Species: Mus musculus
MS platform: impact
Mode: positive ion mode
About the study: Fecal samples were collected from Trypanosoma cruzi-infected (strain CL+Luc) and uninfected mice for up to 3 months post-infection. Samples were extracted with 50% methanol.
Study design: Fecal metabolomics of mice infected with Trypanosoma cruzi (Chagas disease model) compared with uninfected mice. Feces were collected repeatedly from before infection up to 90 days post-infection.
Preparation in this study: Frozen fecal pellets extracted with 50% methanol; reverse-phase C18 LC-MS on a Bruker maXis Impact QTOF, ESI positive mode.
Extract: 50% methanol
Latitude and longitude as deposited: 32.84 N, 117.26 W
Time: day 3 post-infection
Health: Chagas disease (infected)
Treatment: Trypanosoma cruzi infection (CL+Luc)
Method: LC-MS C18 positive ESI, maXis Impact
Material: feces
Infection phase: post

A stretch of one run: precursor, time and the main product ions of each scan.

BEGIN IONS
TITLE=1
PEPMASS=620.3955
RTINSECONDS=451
103.041 1
117.095 4
131.075 3
165.095 4
175.136 2
186.127 1
233.175 1
281.175 1
353.199 1
405.215 2
463.253 1
584.392 5
584.888 3
585.387 2
591.395 2
591.902 1
603.403 1
617.347 1
617.396 2
618.356 1
618.404 1
620.396 100
END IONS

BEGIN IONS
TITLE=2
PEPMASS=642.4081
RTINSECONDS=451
103.044 2
115.080 2
117.095 4
131.074 3
165.096 8
175.134 2
207.131 1
291.222 1
313.195 1
365.195 2
391.192 2
469.302 1
469.368 7
470.373 3
606.382 2
606.872 3
607.400 2
613.395 2
613.907 2
623.368 2
639.401 2
642.408 100
END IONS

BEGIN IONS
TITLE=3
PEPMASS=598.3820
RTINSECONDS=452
87.050 1
103.039 1
117.095 3
131.073 2
147.072 1
175.135 2
205.112 1
233.182 1
313.208 1
361.184 2
389.255 1
419.223 1
477.266 1
535.310 1
562.369 2
562.870 1
569.384 2
569.873 1
570.379 1
593.348 1
596.289 1
598.381 100
END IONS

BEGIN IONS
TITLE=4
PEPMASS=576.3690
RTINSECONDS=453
108.091 1
117.096 3
131.075 1
145.106 1
157.124 1
175.138 2
233.178 1
265.046 1
317.163 1
375.198 2
429.283 1
433.241 2
487.330 1
491.285 2
540.359 1
540.856 2
541.362 2
547.368 2
547.867 1
549.322 1
573.354 1
576.368 100
END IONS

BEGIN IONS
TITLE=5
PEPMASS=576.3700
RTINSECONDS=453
103.043 1
117.095 4
131.074 1
157.126 2
161.085 1
175.138 2
255.161 1
265.048 1
313.196 1
317.165 1
371.246 1
375.203 2
433.240 3
491.280 2
540.349 2
540.866 2
541.367 1
547.366 3
547.867 1
548.367 1
549.323 2
576.369 100
END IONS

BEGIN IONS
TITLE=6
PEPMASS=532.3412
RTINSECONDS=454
131.075 7
194.110 2
461.263 1
496.331 47
496.833 23
497.339 7
497.837 2
529.325 2
532.341 100
END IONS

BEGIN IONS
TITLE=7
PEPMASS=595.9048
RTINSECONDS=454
87.050 25
99.084 19
103.044 38
117.094 61
131.076 33
175.136 100
233.179 18
303.139 19
313.196 20
343.170 25
361.183 46
389.248 18
419.224 48
447.304 18
562.362 44
562.875 36
563.374 19
569.382 60
569.884 29
592.401 28
592.893 36
593.349 34
END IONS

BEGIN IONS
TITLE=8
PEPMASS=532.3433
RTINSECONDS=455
131.075 6
201.101 2
223.134 2
230.123 2
313.207 2
371.207 2
496.331 38
496.778 2
496.832 25
497.340 8
497.840 5
529.350 2
532.342 100
END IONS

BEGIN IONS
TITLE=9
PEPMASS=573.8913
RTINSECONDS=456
103.043 31
115.080 27
117.095 100
131.076 27
133.090 30
142.944 22
175.139 37
375.198 45
433.239 27
491.280 48
540.353 30
540.856 34
547.304 30
547.364 46
547.873 30
549.321 29
570.886 35
571.404 22
END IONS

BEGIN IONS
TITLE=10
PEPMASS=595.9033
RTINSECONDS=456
103.042 46
117.094 90
157.126 70
175.134 47
201.116 49
233.178 63
361.180 100
477.269 61
535.307 62
562.365 47
569.377 58
569.878 54
592.395 93
593.350 76
594.347 45
END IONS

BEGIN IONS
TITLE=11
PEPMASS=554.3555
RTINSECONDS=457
117.096 2
145.088 3
175.135 2
313.203 1
313.275 3
331.172 1
389.214 2
486.357 1
505.300 1
518.343 3
518.849 2
525.353 4
525.864 3
526.353 2
551.354 1
554.355 100
END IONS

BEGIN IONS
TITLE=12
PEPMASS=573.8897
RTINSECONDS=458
89.065 97
99.085 44
103.043 71
117.097 78
131.076 52
133.091 100
157.104 43
175.134 42
255.160 61
317.158 43
331.208 44
372.236 63
433.241 77
540.374 74
540.862 44
547.357 66
547.864 55
559.013 47
570.377 48
571.393 68
END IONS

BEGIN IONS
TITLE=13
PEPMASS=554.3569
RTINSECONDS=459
117.061 1
117.096 2
131.075 1
145.091 2
313.277 2
331.181 2
389.217 1
447.262 3
448.262 1
505.294 1
518.346 2
518.842 1
525.353 2
525.860 4
526.367 3
551.335 2
554.355 100
END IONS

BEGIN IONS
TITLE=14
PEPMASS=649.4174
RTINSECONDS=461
103.082 2
117.094 4
131.074 8
157.110 2
175.135 3
189.118 2
335.263 3
353.205 2
371.248 2
613.405 13
613.905 7
614.400 3
620.411 2
647.430 3
647.456 3
649.416 100
END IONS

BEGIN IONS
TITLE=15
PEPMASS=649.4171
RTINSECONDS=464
108.092 1
117.096 5
131.073 2
157.111 1
175.139 4
233.178 1
313.202 1
347.170 1
389.254 1
405.207 1
463.251 1
471.377 1
521.299 1
579.334 1
613.906 1
620.413 2
620.919 2
621.415 2
637.367 1
647.359 1
647.437 2
649.414 100
END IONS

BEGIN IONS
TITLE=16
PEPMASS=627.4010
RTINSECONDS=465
103.043 1
108.092 1
117.095 5
131.075 1
157.125 1
175.135 3
205.112 1
303.141 1
361.186 2
371.245 1
389.256 1
419.226 1
447.292 1
477.267 1
535.305 1
591.382 1
591.895 1
592.402 1
593.347 1
598.398 2
598.900 2
627.401 100
END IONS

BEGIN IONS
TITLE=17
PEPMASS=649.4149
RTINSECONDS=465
81.036 1
117.096 4
131.075 2
157.107 1
175.137 4
233.175 2
291.217 1
347.168 2
389.247 1
405.210 2
463.253 2
471.382 2
487.321 1
521.292 2
579.340 1
613.415 2
620.411 2
620.917 1
637.372 1
646.418 1
647.427 3
649.414 100
END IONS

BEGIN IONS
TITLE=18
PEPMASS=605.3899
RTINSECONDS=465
87.050 2
99.085 1
103.044 2
115.080 1
117.096 3
131.073 1
157.123 1
165.095 8
175.135 2
265.047 1
371.235 1
375.201 1
389.258 1
433.244 2
459.245 1
569.381 2
569.889 2
576.389 2
576.887 2
577.389 1
603.425 1
605.388 100
END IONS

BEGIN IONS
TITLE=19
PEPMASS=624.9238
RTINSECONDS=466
99.085 19
103.044 31
117.095 70
131.074 32
157.126 19
175.136 44
233.176 23
313.199 19
361.180 38
389.249 25
419.228 38
477.271 35
535.308 31
591.387 21
591.889 20
593.349 18
598.402 34
598.907 34
621.419 32
621.912 33
622.027 100
623.031 23
END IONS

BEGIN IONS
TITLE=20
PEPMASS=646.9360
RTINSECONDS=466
117.095 29
131.075 31
157.125 41
163.103 24
165.093 29
166.102 16
175.136 46
347.170 32
405.214 17
463.245 22
471.383 47
472.387 29
580.339 22
613.393 28
613.898 17
620.411 24
637.387 17
638.380 17
643.432 100
643.927 47
644.434 24
645.428 29
END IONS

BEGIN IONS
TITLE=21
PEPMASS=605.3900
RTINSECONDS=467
87.050 1
103.044 1
115.083 1
117.096 2
157.106 1
165.095 4
175.136 2
233.176 1
265.046 1
371.240 1
375.203 2
389.249 1
433.243 2
471.345 1
491.281 1
549.326 1
569.383 1
569.876 1
576.389 3
576.887 2
602.382 2
605.388 100
END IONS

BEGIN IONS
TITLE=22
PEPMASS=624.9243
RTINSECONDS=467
87.049 16
99.084 23
103.043 33
117.096 37
131.074 16
175.137 41
186.127 19
361.181 24
389.250 33
419.230 31
447.290 15
535.312 20
591.393 27
591.892 16
593.341 22
598.401 37
599.404 15
621.417 45
621.917 37
622.029 100
623.031 18
623.410 17
END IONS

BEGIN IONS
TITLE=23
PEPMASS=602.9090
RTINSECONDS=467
103.044 48
117.095 100
157.108 27
165.094 49
175.138 60
233.173 24
255.160 21
265.049 44
313.202 32
375.199 38
389.255 38
433.238 33
447.289 37
491.284 41
492.283 25
549.329 37
569.379 52
576.389 67
576.892 31
599.393 20
601.349 30
601.382 26
END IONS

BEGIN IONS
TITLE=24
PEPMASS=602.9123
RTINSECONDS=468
103.045 38
109.106 33
117.095 100
165.096 39
175.137 28
233.179 27
331.216 23
371.238 23
375.204 28
389.254 30
433.243 35
471.348 27
491.281 49
549.323 29
569.382 26
569.876 23
576.390 52
576.891 27
577.404 20
599.405 27
599.902 24
601.355 22
END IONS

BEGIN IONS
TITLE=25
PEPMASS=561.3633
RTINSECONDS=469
103.079 4
117.094 5
131.074 3
175.135 3
525.353 39
525.856 25
526.359 8
558.029 9
558.360 13
558.698 11
559.338 4
559.382 6
561.362 100
END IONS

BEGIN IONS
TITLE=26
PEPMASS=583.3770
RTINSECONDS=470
87.047 2
99.085 1
103.043 1
117.096 2
131.075 2
145.088 3
157.126 2
175.139 2
331.180 2
339.293 4
389.213 2
389.261 2
505.305 2
545.368 1
547.367 2
554.373 4
554.874 4
555.376 2
580.342 1
583.376 100
END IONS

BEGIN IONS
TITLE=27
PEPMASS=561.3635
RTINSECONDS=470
117.092 5
131.075 14
331.213 4
505.336 4
525.349 48
525.856 33
526.357 13
558.014 13
558.357 24
558.694 5
559.373 6
559.402 5
561.364 100
END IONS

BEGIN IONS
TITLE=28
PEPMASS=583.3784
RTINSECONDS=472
99.090 1
117.059 1
117.096 2
131.077 1
142.945 1
145.089 2
175.137 2
331.177 1
339.293 2
389.223 1
447.258 2
505.293 2
547.363 1
554.376 5
554.878 3
555.381 1
555.881 1
581.332 1
583.377 100
END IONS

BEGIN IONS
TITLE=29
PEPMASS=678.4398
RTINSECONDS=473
117.096 8
131.075 6
175.138 3
186.126 2
233.178 2
447.288 2
637.375 2
642.416 5
642.919 4
675.432 2
676.418 8
678.439 100
END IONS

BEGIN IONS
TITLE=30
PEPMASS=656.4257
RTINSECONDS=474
103.043 3
117.095 4
131.076 7
175.140 3
186.127 1
233.177 2
313.197 2
359.218 1
477.273 2
620.413 4
620.914 4
627.417 1
653.396 2
656.425 100
END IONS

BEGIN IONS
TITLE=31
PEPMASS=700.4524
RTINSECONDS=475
99.085 1
103.044 2
117.096 7
131.074 1
157.107 3
175.137 5
186.130 3
233.178 2
313.202 2
333.156 2
389.259 1
447.297 1
448.294 1
507.275 1
565.321 2
623.368 2
664.445 1
664.930 1
671.453 3
672.449 1
681.409 1
700.451 100
END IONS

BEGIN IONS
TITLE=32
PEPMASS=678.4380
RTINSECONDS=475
103.080 1
117.096 5
131.074 1
175.137 4
186.127 1
233.177 2
313.200 2
389.258 1
405.209 2
447.298 1
463.260 1
521.289 1
579.334 1
637.385 1
642.418 1
642.918 1
643.433 1
649.436 1
650.945 1
675.421 1
676.422 2
678.438 100
END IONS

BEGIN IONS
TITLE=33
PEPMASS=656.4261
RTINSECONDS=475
103.043 1
117.095 5
131.076 2
157.109 1
175.137 4
233.180 2
255.160 1
361.184 1
389.258 2
419.229 2
447.288 1
535.308 1
593.364 1
620.413 2
620.910 1
621.420 1
651.390 2
653.385 1
656.425 100
END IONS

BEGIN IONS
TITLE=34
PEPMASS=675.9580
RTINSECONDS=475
89.066 20
103.044 46
103.082 21
108.092 30
117.096 100
131.073 23
157.109 20
175.138 64
186.130 24
209.108 25
233.180 35
313.201 18
389.257 19
447.296 18
505.329 18
521.297 28
579.343 20
642.434 54
642.919 19
649.435 23
672.447 35
672.951 28
END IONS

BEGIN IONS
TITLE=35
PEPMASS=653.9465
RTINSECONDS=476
87.050 13
99.085 16
103.044 17
108.091 15
115.081 27
117.096 100
131.077 27
147.071 15
175.134 32
233.181 35
313.202 13
361.192 18
371.246 17
419.230 27
535.311 23
593.354 20
620.416 21
627.433 25
627.919 15
650.433 30
651.400 26
652.396 30
END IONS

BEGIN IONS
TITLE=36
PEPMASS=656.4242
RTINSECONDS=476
99.086 1
103.044 2
117.095 4
147.068 1
157.123 1
175.138 3
186.127 1
233.179 2
313.202 1
361.187 2
389.251 1
419.225 1
447.292 1
477.271 2
535.314 1
593.356 1
620.417 1
620.921 2
627.428 1
627.924 2
651.395 2
656.425 100
END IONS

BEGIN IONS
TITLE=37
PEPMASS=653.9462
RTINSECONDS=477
99.087 28
103.043 29
108.091 26
117.096 100
131.076 30
147.067 20
157.110 20
175.136 88
205.114 23
233.182 52
291.221 33
389.258 24
419.231 43
447.291 22
477.269 49
535.313 38
620.417 19
620.908 24
627.419 49
627.921 24
650.428 43
651.395 25
END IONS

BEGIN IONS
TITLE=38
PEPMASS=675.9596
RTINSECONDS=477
103.044 27
117.096 100
133.090 18
157.108 17
163.101 15
175.136 58
233.180 22
313.200 19
389.255 25
405.211 33
447.298 28
463.253 20
521.302 13
637.372 18
642.439 16
642.930 16
649.442 42
649.940 31
671.958 14
672.451 85
672.956 47
673.438 15
END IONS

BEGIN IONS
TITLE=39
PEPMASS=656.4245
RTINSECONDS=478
81.038 1
99.085 1
103.045 2
115.080 1
117.096 4
131.076 1
147.070 1
157.105 1
175.136 2
233.177 2
313.201 1
361.189 1
389.259 1
419.231 2
477.270 2
535.305 1
593.355 2
620.412 1
627.421 1
627.923 1
651.400 2
656.425 100
END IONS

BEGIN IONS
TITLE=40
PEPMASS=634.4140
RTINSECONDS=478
103.045 2
108.091 2
115.081 2
117.095 4
157.125 1
175.137 3
233.179 1
331.210 1
337.237 4
375.202 2
389.255 2
447.299 1
491.278 1
549.331 3
598.400 1
605.408 2
605.911 2
607.367 1
608.369 1
631.398 1
631.458 2
634.411 100
END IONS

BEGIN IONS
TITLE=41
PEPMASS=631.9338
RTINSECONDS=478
87.050 40
103.043 31
115.080 22
117.095 100
157.128 20
175.138 68
233.178 28
317.160 20
331.213 24
337.234 36
375.208 25
389.251 22
433.238 36
487.327 27
491.279 24
598.393 25
605.408 81
605.907 42
607.359 21
628.416 20
629.432 31
630.376 21
END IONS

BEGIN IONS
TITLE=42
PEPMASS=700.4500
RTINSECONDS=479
87.047 2
115.081 3
117.096 7
131.075 5
175.136 7
215.155 3
233.180 4
255.164 3
313.205 3
331.213 2
389.249 2
391.199 2
429.293 2
447.289 2
664.399 2
664.437 2
671.446 2
681.405 2
700.450 100
END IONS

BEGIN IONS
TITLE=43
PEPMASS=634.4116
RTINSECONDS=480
99.085 2
103.044 3
117.095 3
175.135 2
233.177 1
317.160 1
331.206 2
337.243 1
353.229 1
371.243 1
375.195 2
433.241 2
491.288 2
505.333 1
549.329 2
605.410 3
605.904 2
607.366 2
631.411 2
631.457 2
632.458 1
634.411 100
END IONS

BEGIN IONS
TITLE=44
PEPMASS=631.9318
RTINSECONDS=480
59.056 42
103.046 53
115.079 45
117.096 93
133.091 46
157.109 50
161.086 40
175.137 90
313.195 42
317.160 39
353.233 45
375.206 45
433.240 46
491.288 59
549.323 49
576.717 43
605.405 84
605.911 56
607.381 70
628.433 100
628.931 64
629.429 41
END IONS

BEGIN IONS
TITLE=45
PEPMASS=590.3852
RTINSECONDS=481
117.096 9
131.074 11
175.137 3
389.248 3
411.367 8
412.367 3
447.296 4
461.273 4
533.012 3
554.372 37
554.872 28
555.332 3
555.382 10
555.879 4
587.365 3
588.416 3
590.385 100
END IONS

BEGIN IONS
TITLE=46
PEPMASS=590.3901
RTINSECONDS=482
117.095 8
131.075 6
175.139 7
233.181 4
343.170 3
403.236 4
411.361 10
532.629 4
532.681 5
533.016 4
554.373 38
554.873 25
555.377 13
555.878 3
587.374 3
587.432 6
590.383 100
END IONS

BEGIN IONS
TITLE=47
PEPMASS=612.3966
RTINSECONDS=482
99.085 2
115.081 2
117.061 2
117.095 6
175.136 2
261.224 1
277.216 1
279.235 4
313.202 1
331.174 2
447.258 3
447.299 2
563.340 2
576.393 2
583.392 7
583.893 2
612.398 100
END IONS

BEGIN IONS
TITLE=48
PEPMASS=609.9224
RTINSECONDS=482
115.081 30
117.058 56
117.095 92
131.074 26
175.136 71
277.225 39
389.219 43
447.259 31
505.296 32
547.695 26
552.037 26
552.367 26
576.378 25
583.395 100
583.895 48
606.377 32
606.403 39
606.446 28
606.713 52
607.060 94
607.305 26
607.391 34
END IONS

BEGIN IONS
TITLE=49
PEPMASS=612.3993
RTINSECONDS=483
109.106 1
117.059 2
117.096 4
131.075 2
175.138 1
186.128 1
255.158 1
261.218 1
277.213 1
279.234 3
313.215 1
371.238 1
389.222 2
447.256 3
576.377 1
576.897 1
583.396 8
583.899 4
584.397 2
609.384 2
609.431 1
612.398 100
END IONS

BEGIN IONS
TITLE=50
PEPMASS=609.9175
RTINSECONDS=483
95.092 25
117.059 38
117.096 82
157.108 24
175.137 100
233.178 28
279.234 36
313.203 33
326.219 43
331.178 31
389.224 50
389.256 32
390.215 26
447.255 75
472.287 25
505.299 32
563.362 39
583.396 84
583.894 89
606.715 57
606.902 31
END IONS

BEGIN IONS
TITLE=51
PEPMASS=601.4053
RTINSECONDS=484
107.089 3
117.057 4
117.096 3
157.128 3
175.096 3
175.139 4
319.197 23
325.214 17
337.148 3
337.207 100
338.212 21
339.216 3
355.219 13
356.221 4
389.222 5
447.259 5
505.298 4
561.875 3
563.343 4
598.376 4
598.881 3
599.420 4
END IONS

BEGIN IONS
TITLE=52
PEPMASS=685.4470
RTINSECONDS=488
81.037 2
99.085 2
103.044 2
108.092 1
115.081 2
117.096 4
131.073 1
157.127 1
175.135 4
186.129 2
233.178 3
255.159 2
313.203 2
361.193 1
389.251 3
419.222 3
477.270 2
535.316 2
593.352 2
651.393 1
656.448 1
685.445 100
END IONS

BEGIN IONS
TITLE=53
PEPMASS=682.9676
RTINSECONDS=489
103.044 19
117.095 88
131.076 24
157.125 39
175.137 100
186.129 14
233.180 27
303.144 18
313.202 17
361.185 23
371.252 17
389.250 24
419.229 24
447.298 16
477.267 17
535.306 27
593.353 27
649.430 13
651.382 18
656.446 22
679.461 31
681.467 16
END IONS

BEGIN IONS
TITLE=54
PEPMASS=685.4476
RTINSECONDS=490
87.050 1
99.086 2
103.045 4
117.096 6
157.109 2
157.126 1
175.136 5
186.130 2
233.176 2
255.158 1
313.200 2
361.190 2
389.256 2
419.223 1
447.295 2
477.269 2
535.312 2
536.323 1
593.351 3
594.351 1
651.384 1
685.446 100
END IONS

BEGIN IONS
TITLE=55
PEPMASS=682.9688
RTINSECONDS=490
99.085 34
103.044 40
115.078 28
117.095 100
157.108 34
157.125 38
175.138 80
205.112 25
233.178 28
331.207 24
361.181 29
389.250 39
419.228 46
447.297 36
477.265 25
478.271 24
535.306 29
593.350 42
651.399 42
656.434 29
656.945 24
679.451 61
END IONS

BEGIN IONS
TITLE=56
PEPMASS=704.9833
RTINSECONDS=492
87.050 9
103.045 10
115.080 9
117.098 27
157.109 11
175.138 18
186.131 11
291.220 7
389.254 8
405.211 9
423.327 17
441.334 9
447.293 9
637.385 7
678.462 9
678.950 8
679.458 7
695.425 13
700.969 13
701.472 100
701.972 30
702.473 16
END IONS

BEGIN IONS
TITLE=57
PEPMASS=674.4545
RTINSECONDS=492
87.050 20
103.043 32
115.080 33
117.095 100
133.090 29
157.126 29
175.137 33
186.128 21
233.179 56
361.188 16
419.227 22
420.231 16
477.271 24
521.332 22
535.313 45
593.352 35
615.413 16
651.410 28
670.920 30
671.422 66
671.929 38
672.427 34
END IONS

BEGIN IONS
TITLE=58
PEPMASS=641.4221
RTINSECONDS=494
87.051 2
115.079 2
117.094 6
131.076 2
175.134 6
233.178 3
313.167 2
331.209 2
389.213 3
447.265 3
545.373 2
564.344 3
581.372 2
581.706 2
605.910 2
611.396 2
612.416 4
612.913 3
621.387 2
639.391 2
639.461 2
641.420 100
END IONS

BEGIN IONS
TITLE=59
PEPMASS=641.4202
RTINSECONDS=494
87.048 2
89.066 2
99.086 2
117.059 3
117.095 6
131.075 1
157.108 1
175.139 4
233.176 2
255.161 2
313.198 2
389.221 4
447.256 3
447.299 2
505.297 1
505.333 2
563.344 2
586.061 2
612.419 5
612.913 2
613.416 3
641.418 100
END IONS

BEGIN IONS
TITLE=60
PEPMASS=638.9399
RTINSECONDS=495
87.050 24
117.059 19
117.095 100
175.134 40
186.129 19
233.178 31
255.161 27
313.160 20
331.174 27
389.219 18
447.254 32
487.323 21
505.295 36
563.347 28
605.419 22
612.417 62
612.919 36
621.382 30
635.397 41
635.449 27
635.754 23
635.944 24
END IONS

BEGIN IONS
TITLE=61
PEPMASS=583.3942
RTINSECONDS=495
99.085 3
117.096 7
133.090 3
145.090 3
157.106 4
175.136 9
313.201 6
331.210 3
389.256 4
390.261 3
447.294 10
455.286 4
505.337 7
506.348 3
539.286 3
571.365 3
580.029 3
580.365 4
580.707 3
581.355 4
581.702 3
583.395 100
END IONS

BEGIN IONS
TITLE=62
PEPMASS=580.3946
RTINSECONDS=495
89.060 24
117.095 100
133.092 22
175.138 59
313.204 58
331.210 31
389.256 87
429.282 31
447.295 70
455.272 34
461.269 22
505.328 54
513.321 24
539.300 37
542.337 26
563.360 26
571.868 28
END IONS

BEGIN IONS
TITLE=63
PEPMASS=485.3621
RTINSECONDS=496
483.380 15
485.363 100
END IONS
